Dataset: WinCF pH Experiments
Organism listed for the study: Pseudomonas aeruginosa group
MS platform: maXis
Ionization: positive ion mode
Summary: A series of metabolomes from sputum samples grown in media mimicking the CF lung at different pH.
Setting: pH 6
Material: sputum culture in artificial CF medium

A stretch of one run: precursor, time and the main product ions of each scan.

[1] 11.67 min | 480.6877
{"mzs": [95.1111, 134.1385, 195.0556, 200.2515, 282.7903, 291.3290, 294.3672, 296.1915, 301.1252, 307.2974, 311.2286, 352.0435, 353.7877, 353.8775, 434.4159, 476.7776, 478.6744, 480.6871],
 "intensities": [1, 2, 1, 1, 1, 1, 1, 1, 1, 1, 2, 1, 1, 1, 1, 1, 6, 100]}

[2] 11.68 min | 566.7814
{"mzs": [101.0966, 112.1074, 123.0733, 125.1264, 140.1825, 166.1515, 180.2246, 213.1843, 269.3167, 279.2609, 336.1826, 430.6505, 510.7114, 520.7262, 521.7291, 524.7864, 564.7917, 566.7794],
 "intensities": [30, 34, 27, 29, 29, 27, 29, 34, 29, 31, 33, 27, 81, 100, 31, 28, 55, 31]}

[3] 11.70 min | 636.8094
{"mzs": [120.1117, 123.1527, 127.1246, 151.1939, 152.0836, 167.1936, 248.0172, 283.3554, 337.3727, 338.3716, 339.3817, 340.3839, 407.9204, 483.6744, 510.7069, 633.7932, 633.8380, 634.7717],
 "intensities": [61, 63, 77, 55, 65, 61, 72, 56, 84, 61, 92, 97, 73, 92, 100, 87, 61, 75]}

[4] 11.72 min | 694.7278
{"mzs": [112.0935, 124.1365, 297.3169, 380.4365, 412.4471, 522.6780, 523.6765, 569.8027, 652.6790, 677.6778, 690.7149, 690.8903, 691.7684, 691.8901, 692.5784, 692.7028, 692.7441, 694.7319],
 "intensities": [12, 15, 12, 11, 11, 15, 15, 13, 11, 12, 12, 27, 16, 32, 15, 13, 15, 100]}

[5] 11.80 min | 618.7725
{"mzs": [122.1334, 131.8458, 141.0761, 163.1566, 166.1433, 205.1653, 209.2059, 264.7919, 279.3141, 291.3291, 335.3957, 467.6664, 468.7160, 548.8902, 588.7901, 616.7610, 616.7704, 618.7721],
 "intensities": [23, 16, 15, 17, 30, 24, 13, 18, 16, 14, 15, 13, 14, 14, 14, 19, 17, 100]}

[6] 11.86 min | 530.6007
{"mzs": [109.1201, 151.1167, 179.1296, 203.2008, 205.1694, 264.3101, 272.3303, 285.1407, 290.1440, 291.2625, 294.3069, 318.2134, 335.2737, 467.3741, 483.4918, 527.6918, 528.6252, 528.7289],
 "intensities": [9, 17, 9, 9, 9, 9, 9, 9, 8, 8, 12, 9, 15, 11, 8, 10, 100, 8]}

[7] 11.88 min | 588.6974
{"mzs": [105.0988, 111.1448, 113.1258, 124.1212, 137.1432, 138.0854, 138.1157, 141.8651, 147.1152, 201.1264, 281.3465, 374.8904, 557.7164, 569.7341, 570.6741, 585.6827, 586.7679, 588.6959],
 "intensities": [6, 7, 6, 8, 12, 6, 6, 5, 5, 6, 6, 6, 5, 6, 9, 8, 8, 100]}

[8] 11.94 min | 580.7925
{"mzs": [125.1031, 135.1547, 138.1223, 251.0775, 457.0862, 492.6793, 493.6899, 510.6989, 515.6721, 520.7246, 521.7354, 522.7396, 523.7460, 524.7364, 538.7514, 562.7454, 563.6979, 578.8161],
 "intensities": [34, 29, 33, 31, 31, 55, 54, 45, 30, 100, 35, 94, 47, 57, 42, 67, 39, 32]}

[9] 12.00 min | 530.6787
{"mzs": [117.1239, 121.1337, 133.1251, 138.9637, 165.1768, 249.2212, 251.0985, 319.3076, 345.2987, 485.4604, 494.5083, 514.6843, 527.1579, 527.6849, 527.7604, 528.6981, 528.8008, 530.6765],
 "intensities": [10, 10, 10, 11, 10, 8, 9, 9, 9, 8, 9, 8, 9, 9, 10, 74, 17, 100]}

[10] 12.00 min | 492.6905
{"mzs": [95.1132, 98.1303, 107.1042, 135.0405, 149.1729, 193.1778, 208.2640, 273.9346, 282.3529, 305.7732, 372.4063, 374.2464, 389.7181, 407.2627, 418.2854, 478.6632, 490.6778, 492.6888],
 "intensities": [4, 4, 5, 5, 4, 4, 4, 4, 4, 4, 4, 5, 6, 5, 4, 10, 4, 100]}

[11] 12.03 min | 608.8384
{"mzs": [100.1010, 123.0749, 124.1159, 141.1839, 153.1783, 166.8381, 329.3085, 332.2591, 355.4218, 469.7426, 492.6847, 508.6808, 520.7282, 521.7218, 605.2590, 606.6880, 606.8362, 608.8347],
 "intensities": [35, 28, 32, 32, 36, 37, 28, 29, 33, 29, 29, 64, 100, 51, 31, 59, 31, 96]}

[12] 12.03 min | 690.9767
{"mzs": [124.1216, 130.1227, 182.1423, 186.1540, 187.2025, 232.1959, 349.2867, 434.4729, 466.6579, 523.7502, 552.6384, 608.7268, 688.7662, 688.8205, 688.8622, 688.9695, 689.0073, 690.9791],
 "intensities": [19, 17, 17, 21, 17, 20, 18, 17, 30, 25, 17, 18, 21, 39, 100, 48, 20, 72]}

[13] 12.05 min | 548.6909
{"mzs": [99.0911, 124.1181, 151.1844, 164.1043, 167.1490, 217.1404, 233.1087, 307.1180, 467.7110, 492.6876, 493.6907, 502.5885, 508.6837, 509.6907, 510.7039, 511.7039, 546.7175, 548.6956],
 "intensities": [9, 10, 9, 10, 13, 9, 10, 11, 12, 43, 13, 12, 100, 43, 17, 11, 13, 15]}

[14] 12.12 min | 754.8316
{"mzs": [184.1234, 207.1297, 209.1374, 220.1514, 225.1344, 235.1239, 249.2071, 253.1409, 254.1445, 271.1562, 271.1865, 325.2928, 384.3235, 467.6740, 480.6813, 511.7015, 523.7447, 567.0390],
 "intensities": [41, 8, 15, 7, 7, 12, 7, 100, 23, 21, 8, 10, 9, 10, 8, 8, 8, 7]}

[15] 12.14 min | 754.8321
{"mzs": [179.1260, 181.0972, 184.1239, 184.9898, 191.1404, 207.1199, 209.1352, 210.1416, 214.8064, 235.1246, 253.1411, 254.1463, 271.1566, 384.3214, 466.6850, 509.6923, 522.7414, 753.0029],
 "intensities": [4, 16, 24, 4, 4, 6, 11, 5, 5, 8, 100, 13, 23, 6, 4, 8, 7, 6]}

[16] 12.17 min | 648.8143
{"mzs": [119.0921, 125.1488, 138.1380, 139.1208, 144.1245, 167.1475, 178.1145, 211.2643, 217.1764, 318.7324, 341.4048, 420.4228, 466.6628, 510.6996, 588.6749, 632.8132, 645.6984, 646.8106],
 "intensities": [30, 43, 26, 38, 27, 32, 26, 58, 29, 33, 32, 27, 27, 41, 29, 34, 32, 100]}

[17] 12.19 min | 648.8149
{"mzs": [111.1459, 137.1212, 137.1456, 138.1405, 139.1294, 140.1244, 144.1200, 239.2338, 365.3704, 392.4166, 510.7132, 518.6223, 604.7224, 612.7809, 645.2793, 646.8103, 646.8210, 646.8787],
 "intensities": [39, 59, 49, 55, 60, 38, 42, 52, 39, 40, 63, 43, 38, 60, 43, 74, 100, 53]}

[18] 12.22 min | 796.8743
{"mzs": [165.1331, 184.1224, 185.1824, 227.0156, 279.1711, 291.2734, 323.4021, 327.8003, 508.6917, 509.6948, 510.7035, 511.7122, 522.7440, 523.7534, 588.7029, 670.7982, 793.8948, 795.0783],
 "intensities": [12, 14, 14, 12, 13, 12, 12, 12, 100, 86, 26, 13, 36, 20, 12, 15, 12, 14]}

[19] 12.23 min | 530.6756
{"mzs": [111.1217, 159.0051, 219.1195, 222.2441, 225.2507, 230.1978, 265.2824, 294.3452, 347.1794, 350.1009, 442.4198, 461.2797, 485.5317, 527.6841, 527.9628, 528.6299, 528.6984, 530.6738],
 "intensities": [9, 11, 9, 12, 11, 9, 11, 10, 10, 11, 9, 9, 11, 12, 11, 11, 41, 100]}

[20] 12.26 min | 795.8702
{"mzs": [117.1190, 163.0062, 184.1273, 205.1628, 227.0192, 283.2240, 286.3576, 291.3026, 508.6855, 509.6927, 510.7002, 522.7429, 523.4734, 530.6667, 641.8340, 663.6951, 666.7615, 794.0715],
 "intensities": [6, 7, 8, 7, 6, 6, 6, 6, 100, 34, 9, 21, 8, 6, 6, 6, 8, 8]}

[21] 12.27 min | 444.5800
{"mzs": [126.1264, 132.1354, 133.1199, 174.1008, 221.1699, 233.2517, 267.7690, 293.2381, 312.3247, 332.3356, 336.1667, 346.9799, 347.4319, 356.7729, 376.4052, 386.4224, 404.4690, 414.4578],
 "intensities": [51, 70, 82, 65, 58, 55, 80, 57, 53, 84, 54, 70, 85, 100, 51, 74, 68, 54]}

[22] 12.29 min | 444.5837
{"mzs": [95.0959, 132.1454, 134.1343, 149.1246, 165.2154, 193.0677, 200.1621, 243.1328, 263.2808, 290.3636, 327.1537, 341.2291, 356.3174, 398.6512, 426.0309, 441.4413, 442.9923],
 "intensities": [89, 81, 77, 95, 84, 65, 60, 95, 100, 81, 92, 50, 55, 37, 47, 71, 53]}

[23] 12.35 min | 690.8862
{"mzs": [126.1095, 196.1612, 252.2999, 282.3470, 284.3313, 292.0731, 321.3125, 323.1932, 413.3952, 547.5800, 559.6721, 619.5948, 646.7080, 672.6757, 686.7731, 688.7758, 688.8685, 690.8868],
 "intensities": [19, 15, 17, 16, 19, 17, 20, 19, 15, 15, 17, 15, 16, 18, 15, 73, 35, 100]}

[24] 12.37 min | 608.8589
{"mzs": [84.9446, 109.1391, 161.1762, 221.1886, 267.2083, 285.8353, 313.3697, 339.4037, 475.2855, 482.6650, 492.6965, 508.7134, 509.7050, 520.7427, 521.7513, 577.6917, 606.8797, 608.8581],
 "intensities": [34, 34, 33, 34, 35, 33, 57, 63, 33, 32, 67, 67, 34, 98, 100, 42, 43, 60]}

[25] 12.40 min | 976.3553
{"mzs": [113.1040, 132.1464, 401.3326, 401.7668, 467.6792, 468.6569, 469.6653, 469.7182, 508.7047, 509.7088, 509.7927, 510.7171, 510.7921, 511.3081, 511.7247, 512.7222, 522.7571, 703.9616],
 "intensities": [7, 7, 9, 6, 24, 48, 33, 9, 93, 44, 6, 100, 10, 8, 24, 9, 21, 6]}

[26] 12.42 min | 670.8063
{"mzs": [124.1223, 147.0976, 160.1296, 162.1530, 163.1450, 165.8913, 166.1454, 237.2886, 283.3470, 311.3867, 407.7866, 412.4877, 512.7180, 538.7635, 667.7571, 668.7664, 668.8132, 670.8065],
 "intensities": [9, 9, 10, 17, 9, 9, 39, 9, 12, 15, 9, 9, 9, 10, 9, 9, 11, 100]}

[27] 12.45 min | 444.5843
{"mzs": [103.0756, 122.1011, 145.1389, 152.1335, 154.0991, 174.1811, 213.2203, 255.0561, 280.1735, 317.2978, 328.0577, 343.2381, 358.0730, 374.1864, 375.2062, 377.2848, 399.3789, 434.1585],
 "intensities": [100, 59, 67, 75, 48, 69, 84, 51, 67, 61, 47, 45, 56, 65, 80, 87, 85, 64]}

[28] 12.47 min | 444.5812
{"mzs": [101.0945, 124.1147, 135.0425, 145.1403, 171.1835, 257.2213, 259.2372, 273.2500, 276.8604, 287.2305, 304.9978, 318.1924, 382.3503, 387.2408, 398.3520, 405.4263, 409.4071, 436.2876],
 "intensities": [100, 75, 59, 63, 62, 78, 87, 92, 65, 60, 76, 100, 63, 89, 76, 79, 92, 75]}

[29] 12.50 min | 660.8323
{"mzs": [91.9467, 112.1181, 124.1217, 152.1526, 153.1843, 156.1438, 161.1847, 215.1982, 405.4105, 510.7039, 512.2070, 522.7426, 538.7446, 611.2256, 613.6462, 658.7642, 658.8086, 660.8310],
 "intensities": [21, 16, 51, 15, 14, 14, 15, 14, 13, 14, 17, 21, 35, 13, 14, 14, 23, 100]}

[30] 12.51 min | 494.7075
{"mzs": [112.0381, 121.1382, 126.1651, 202.1667, 209.1459, 284.3074, 323.8356, 336.4019, 371.6665, 377.2796, 455.8760, 456.2581, 478.6694, 479.6771, 479.9484, 492.6915, 492.7481, 494.7079],
 "intensities": [1, 1, 2, 2, 1, 2, 2, 1, 1, 1, 1, 2, 5, 4, 1, 13, 1, 100]}

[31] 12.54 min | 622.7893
{"mzs": [109.1275, 115.1288, 115.1544, 118.1163, 121.1004, 149.1699, 293.3336, 375.3571, 446.2722, 508.6876, 509.6876, 510.7702, 511.7158, 520.7300, 607.8260, 619.7746, 620.7769, 620.8666],
 "intensities": [40, 38, 33, 34, 37, 35, 35, 40, 40, 64, 46, 45, 36, 68, 50, 80, 100, 50]}

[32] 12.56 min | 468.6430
{"mzs": [100.1066, 137.1636, 144.1374, 159.1124, 177.1853, 183.2003, 213.8738, 241.2241, 241.9874, 263.3002, 447.6902, 450.5468, 465.5020, 466.3163, 466.6603],
 "intensities": [4, 4, 4, 4, 4, 4, 5, 4, 4, 4, 4, 4, 4, 5, 100]}

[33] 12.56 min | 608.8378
{"mzs": [105.0087, 158.1958, 194.2107, 242.8448, 324.3868, 392.1946, 492.6897, 508.6892, 520.7198, 536.7174, 538.7286, 541.5645, 542.1383, 554.7556, 605.7444, 606.7351, 606.8123, 608.8401],
 "intensities": [29, 34, 33, 33, 33, 30, 44, 46, 100, 41, 43, 30, 26, 26, 38, 39, 45, 28]}

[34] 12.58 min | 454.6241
{"mzs": [97.1296, 112.1423, 147.0160, 152.2002, 167.8253, 171.7864, 196.9608, 200.2515, 207.1820, 253.7179, 257.3026, 257.9727, 266.2444, 295.0988, 295.8062, 336.1144, 390.1505, 403.1331],
 "intensities": [66, 80, 71, 71, 91, 68, 82, 100, 76, 65, 68, 73, 85, 65, 72, 74, 66, 69]}

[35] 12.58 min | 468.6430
{"mzs": [127.1461, 132.1440, 162.0981, 176.1154, 263.3070, 298.9465, 312.3130, 375.3747, 380.1972, 384.9920, 447.7077, 450.5263, 450.6993, 466.1420, 466.6608, 466.7313, 466.8040, 466.9579],
 "intensities": [3, 5, 3, 5, 3, 3, 3, 4, 4, 4, 5, 3, 3, 3, 100, 9, 5, 8]}

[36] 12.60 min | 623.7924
{"mzs": [117.1013, 197.2399, 271.3323, 283.3546, 317.3433, 466.6658, 491.4494, 492.6769, 494.7030, 508.6861, 509.6982, 510.7033, 511.7090, 520.7231, 538.7328, 569.7565, 598.7457, 622.1981],
 "intensities": [37, 35, 42, 40, 35, 36, 41, 42, 50, 54, 44, 44, 37, 69, 47, 45, 46, 100]}

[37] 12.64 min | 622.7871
{"mzs": [190.0147, 211.0376, 255.3011, 264.7646, 283.3539, 339.3852, 495.7039, 508.6928, 510.7074, 511.6945, 512.7073, 520.7150, 521.7327, 575.7549, 619.7010, 619.7712, 620.7631, 620.8879],
 "intensities": [41, 40, 48, 42, 60, 45, 38, 39, 82, 57, 43, 100, 39, 52, 74, 52, 43, 50]}

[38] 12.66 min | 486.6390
{"mzs": [51.0506, 97.1121, 120.9993, 151.1304, 151.1915, 153.1805, 328.4031, 412.4555, 415.4933, 448.4529, 459.4319, 483.0591, 483.4043, 483.6664, 484.5816, 484.6692, 484.7372, 484.8643],
 "intensities": [7, 9, 7, 10, 11, 7, 9, 8, 8, 8, 8, 8, 8, 100, 8, 83, 14, 7]}

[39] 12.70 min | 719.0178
{"mzs": [135.1624, 184.1221, 306.3632, 308.2208, 369.3763, 482.6636, 494.7053, 495.7081, 510.7101, 522.7369, 523.7510, 575.6646, 576.6627, 577.6794, 578.6873, 716.8484, 716.9990, 719.0180],
 "intensities": [15, 38, 15, 15, 16, 19, 22, 23, 27, 19, 24, 31, 23, 27, 24, 18, 45, 100]}

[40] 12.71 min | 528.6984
{"mzs": [147.1517, 152.1200, 154.2015, 221.1376, 230.2647, 241.2657, 281.2337, 303.3467, 313.7109, 347.3989, 384.7636, 493.6959, 507.7136, 522.5283, 525.7474, 526.7244, 526.7509, 528.6996],
 "intensities": [6, 8, 8, 8, 7, 7, 7, 7, 8, 7, 7, 10, 12, 8, 100, 25, 25, 23]}

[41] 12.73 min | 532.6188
{"mzs": [111.1312, 127.1689, 145.1169, 166.1811, 177.1451, 268.3344, 269.1804, 282.3138, 284.3316, 336.3705, 384.9114, 486.4802, 486.5240, 487.5155, 512.5633, 529.6308, 530.5988, 532.6183],
 "intensities": [12, 17, 13, 13, 13, 14, 14, 23, 16, 15, 15, 16, 14, 13, 14, 18, 19, 100]}

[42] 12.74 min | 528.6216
{"mzs": [109.1161, 198.2494, 268.3346, 269.3351, 283.3542, 285.3457, 286.3521, 304.2770, 330.3598, 403.3129, 423.3253, 439.4106, 442.7340, 458.5163, 525.5389, 525.6713, 526.5958, 526.6663],
 "intensities": [12, 15, 10, 10, 21, 11, 15, 11, 10, 10, 11, 10, 10, 12, 12, 100, 19, 25]}

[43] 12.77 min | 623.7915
{"mzs": [109.1315, 137.1688, 139.1832, 143.1134, 173.1314, 211.2573, 240.7961, 254.7298, 255.1488, 264.2862, 494.7043, 520.7288, 522.7366, 566.6350, 620.7629, 621.7459, 621.7664, 622.2007],
 "intensities": [27, 45, 27, 42, 27, 49, 28, 27, 28, 36, 29, 100, 30, 28, 61, 41, 37, 48]}

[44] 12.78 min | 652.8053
{"mzs": [97.0927, 119.1283, 207.1539, 262.3217, 263.3271, 269.0129, 283.3526, 313.3513, 369.4571, 407.3365, 467.9951, 510.7047, 523.7415, 536.7261, 537.7364, 550.7241, 649.8263, 650.7744],
 "intensities": [67, 59, 63, 66, 60, 57, 100, 59, 68, 76, 57, 60, 62, 80, 83, 65, 76, 82]}

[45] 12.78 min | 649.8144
{"mzs": [111.1218, 112.1258, 113.1470, 115.0817, 139.1481, 177.1939, 183.1581, 192.2273, 236.3008, 283.1803, 321.2199, 600.7630, 630.7949, 631.8020, 646.7867, 646.9458, 647.8011, 649.8077],
 "intensities": [70, 52, 44, 46, 45, 49, 44, 43, 44, 51, 48, 67, 48, 58, 93, 44, 100, 64]}

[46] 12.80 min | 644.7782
{"mzs": [108.1249, 111.1243, 111.1474, 125.1307, 164.1433, 239.1955, 255.3023, 262.3247, 283.3353, 325.3678, 443.5013, 510.7004, 510.7351, 511.7125, 512.6827, 535.5663, 549.6957, 644.7784],
 "intensities": [10, 11, 9, 10, 8, 9, 8, 11, 9, 7, 7, 19, 8, 10, 7, 8, 7, 100]}

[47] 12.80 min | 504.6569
{"mzs": [179.2116, 216.2371, 240.1466, 253.1499, 263.1895, 264.3066, 280.3448, 293.7431, 295.3672, 333.9406, 371.3973, 389.3407, 422.4096, 438.4497, 457.5318, 502.4652, 502.5151, 504.6579],
 "intensities": [8, 6, 7, 6, 8, 7, 7, 8, 9, 8, 8, 9, 11, 10, 8, 6, 6, 100]}

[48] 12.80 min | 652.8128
{"mzs": [91.0660, 99.1114, 135.1565, 177.1444, 184.9903, 198.7855, 258.2267, 263.3297, 292.3375, 302.2231, 367.4538, 496.6672, 510.7059, 564.7680, 604.7591, 616.7716, 617.7737, 636.8179],
 "intensities": [52, 98, 52, 49, 46, 50, 43, 48, 55, 43, 44, 88, 100, 62, 43, 93, 42, 50]}

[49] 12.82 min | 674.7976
{"mzs": [147.9465, 164.1229, 167.1318, 177.1629, 278.1057, 282.3528, 293.2185, 361.4268, 362.4443, 363.3381, 395.4804, 397.4637, 470.2318, 494.7031, 496.6805, 533.6632, 672.8164, 674.7975],
 "intensities": [16, 16, 21, 22, 16, 21, 16, 17, 16, 23, 18, 17, 18, 22, 20, 19, 33, 100]}

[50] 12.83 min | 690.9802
{"mzs": [93.0957, 99.1074, 125.1129, 125.1396, 151.1655, 174.2037, 205.1566, 234.1977, 311.3883, 405.4424, 406.4919, 481.6939, 510.6948, 549.6910, 617.6551, 688.8733, 689.1461, 690.9796],
 "intensities": [21, 24, 25, 23, 25, 24, 21, 21, 24, 22, 21, 22, 27, 23, 22, 100, 26, 96]}

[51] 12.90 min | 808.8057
{"mzs": [103.1027, 121.0016, 148.0279, 184.1235, 184.1660, 185.1272, 274.2782, 480.6940, 494.7011, 495.7065, 523.7521, 624.6829, 625.7091, 674.7778, 675.9188, 709.7952, 748.7012, 808.8177],
 "intensities": [10, 11, 10, 100, 11, 12, 10, 14, 14, 19, 12, 11, 10, 11, 10, 11, 11, 12]}

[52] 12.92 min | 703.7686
{"mzs": [104.8808, 117.8536, 124.1256, 165.1590, 166.1422, 183.1499, 184.1245, 184.1601, 186.1351, 205.1671, 230.2069, 494.7021, 495.7152, 522.7395, 632.8242, 700.8497, 701.9507, 703.7790],
 "intensities": [9, 8, 13, 9, 46, 8, 100, 7, 9, 8, 8, 9, 11, 16, 8, 10, 8, 10]}

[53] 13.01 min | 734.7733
{"mzs": [121.0017, 164.0545, 184.0309, 184.1233, 185.1269, 202.1852, 209.2538, 226.2126, 233.1392, 387.0829, 482.6761, 494.7066, 495.7052, 510.7062, 674.8425, 695.6539, 732.7650, 733.0347],
 "intensities": [6, 7, 7, 100, 11, 6, 6, 6, 6, 6, 9, 8, 12, 7, 6, 8, 6, 7]}

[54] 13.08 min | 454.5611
{"mzs": [137.1171, 182.2270, 184.2291, 198.2462, 200.9969, 202.2402, 206.0507, 226.2841, 230.2801, 231.2843, 241.0125, 254.3147, 255.3219, 258.3144, 259.3076, 268.3320, 282.3549, 300.1959],
 "intensities": [22, 20, 24, 37, 18, 16, 22, 100, 33, 37, 20, 46, 22, 70, 16, 23, 45, 17]}

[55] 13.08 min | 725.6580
{"mzs": [120.9851, 147.0018, 166.1199, 172.1122, 183.1594, 200.1101, 323.1125, 362.3242, 542.5658, 543.5733, 606.6521, 666.5754, 667.5780, 667.7155, 683.6101, 722.7557, 723.7733, 725.6583],
 "intensities": [11, 15, 12, 12, 10, 10, 10, 13, 59, 37, 11, 100, 51, 9, 10, 28, 21, 54]}

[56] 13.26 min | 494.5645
{"mzs": [102.0651, 138.0954, 150.1000, 155.0276, 159.1107, 164.9192, 184.0702, 211.0388, 254.2836, 267.2899, 270.3055, 285.3557, 314.1605, 357.1412, 370.8811, 449.3293, 478.5390, 494.5642],
 "intensities": [9, 8, 9, 8, 7, 12, 14, 8, 7, 11, 12, 10, 7, 7, 7, 7, 8, 100]}

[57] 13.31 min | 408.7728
{"mzs": [159.0109, 184.0738, 187.0034, 250.9183, 319.1916, 321.2065, 331.2145, 333.1477, 335.1614, 337.1925, 339.2258, 353.1751, 355.1923, 356.1969, 357.2310, 371.2667, 371.7518, 380.2640],
 "intensities": [34, 33, 32, 24, 24, 48, 65, 30, 55, 49, 59, 27, 100, 35, 27, 33, 24, 27]}

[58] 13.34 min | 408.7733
{"mzs": [125.0007, 184.0728, 214.9177, 241.0988, 309.9018, 313.2026, 331.2104, 335.1650, 336.1692, 337.1854, 339.2207, 353.1833, 354.1883, 355.1899, 356.1971, 357.1928, 371.2724, 406.2960],
 "intensities": [20, 40, 16, 15, 14, 15, 39, 56, 23, 38, 24, 14, 17, 100, 24, 15, 15, 15]}

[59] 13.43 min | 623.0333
{"mzs": [176.0665, 282.2755, 294.8224, 329.9672, 332.9456, 346.9010, 361.1051, 417.2761, 418.1780, 440.7048, 443.9449, 449.7689, 476.6766, 529.9044, 532.8370, 540.0057, 620.5065, 623.0309],
 "intensities": [41, 44, 41, 43, 50, 40, 60, 43, 53, 55, 48, 44, 46, 47, 40, 100, 45, 100]}
